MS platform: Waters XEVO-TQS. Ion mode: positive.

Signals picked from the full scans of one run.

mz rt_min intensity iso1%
136.471 8.62 3.7e7 -
268.385 8.62 2.9e7 -
153.176 8.62 2.3e7 -
152.856 8.62 2.1e7 -
119.062 8.62 1.9e7 -
120.982 8.62 1.5e7 -
118.613 8.62 1.5e7 -
268.706 8.62 1.4e7 -
673.858 8.64 1.3e8 -
152.664 8.64 2.2e7 -
527.926 8.64 1.3e7 -
674.370 8.66 1.3e8 -
152.920 8.66 2.4e7 -
167.193 8.66 1.9e7 -
138.519 8.66 1.4e7 -
153.368 8.66 1.3e7 -
679.426 8.66 1.3e7 -
436.719 8.66 1.2e7 -
151.896 8.66 1.1e7 -
673.986 8.67 1.3e8 -
167.321 8.67 1.3e7 -
268.641 8.67 1.3e7 -
71.186 8.67 1.3e7 -
178.906 8.69 1.1e7 -
527.670 8.69 1.1e7 -
678.914 8.71 2.0e7 -
679.106 8.71 2.0e7 -
678.978 8.71 1.8e7 -
678.786 8.71 1.6e7 -
678.722 8.71 1.5e7 -
678.658 8.71 1.4e7 -
694.980 8.71 1.3e7 -
153.304 8.72 1.9e7 -
679.042 8.72 1.8e7 -
679.170 8.72 1.8e7 -
695.044 8.72 1.5e7 -
694.852 8.72 1.4e7 -
694.788 8.72 1.4e7 -
119.190 8.72 1.4e7 -
679.490 8.72 1.3e7 -
163.097 8.72 1.2e7 -
695.236 8.72 1.2e7 -
528.310 8.72 1.1e7 -
151.768 8.72 1.1e7 -
145.048 8.72 1.1e7 -
97.044 8.74 1.9e7 -
96.852 8.74 1.8e7 -
121.942 8.74 1.4e7 -
96.660 8.74 1.3e7 -
631.230 8.74 1.2e7 -
179.098 8.74 1.1e7 -
678.850 8.76 1.9e7 -
97.236 8.76 1.5e7 -
96.724 8.76 1.4e7 -
152.088 8.76 1.3e7 -
109.205 8.76 1.1e7 -
179.034 8.76 1.1e7 -
162.841 8.76 1.1e7 -
673.794 8.77 1.3e8 -
657.409 8.77 1.3e7 -
117.461 8.77 1.1e7 -
278.498 8.79 1.3e7 -
81.234 8.79 1.1e7 -
144.920 8.79 1.1e7 -
125.142 8.81 1.2e7 -
122.134 8.82 1.6e7 -
122.070 8.82 1.5e7 -
121.814 8.82 1.4e7 -
121.750 8.82 1.4e7 -
121.686 8.82 1.2e7 -
178.970 8.82 1.2e7 -
83.219 8.82 1.2e7 -
437.231 8.82 1.2e7 -
673.794 8.84 1.3e8 -
122.006 8.84 1.5e7 -
121.878 8.84 1.4e7 -
144.792 8.84 1.2e7 -
631.167 8.84 1.2e7 -
121.622 8.84 1.2e7 -
437.167 8.86 1.3e7 -
436.783 8.86 1.2e7 -
687.811 8.86 1.2e7 -
437.295 8.86 1.2e7 -
124.950 8.87 1.1e7 -
674.434 8.89 1.3e8 -
694.916 8.89 1.5e7 -
695.108 8.89 1.5e7 -
107.029 8.89 1.2e7 -
190.939 8.89 1.1e7 -
163.161 8.89 1.1e7 -
528.118 8.91 1.3e7 -
676.674 8.91 1.3e7 -
436.975 8.91 1.2e7 -
181.787 8.91 1.1e7 -
56.913 8.91 1.1e7 -
214.301 8.92 1.5e7 -
119.254 8.92 1.1e7 -
117.973 8.94 2.9e7 -
121.046 8.94 1.2e7 -
631.295 8.94 1.1e7 -
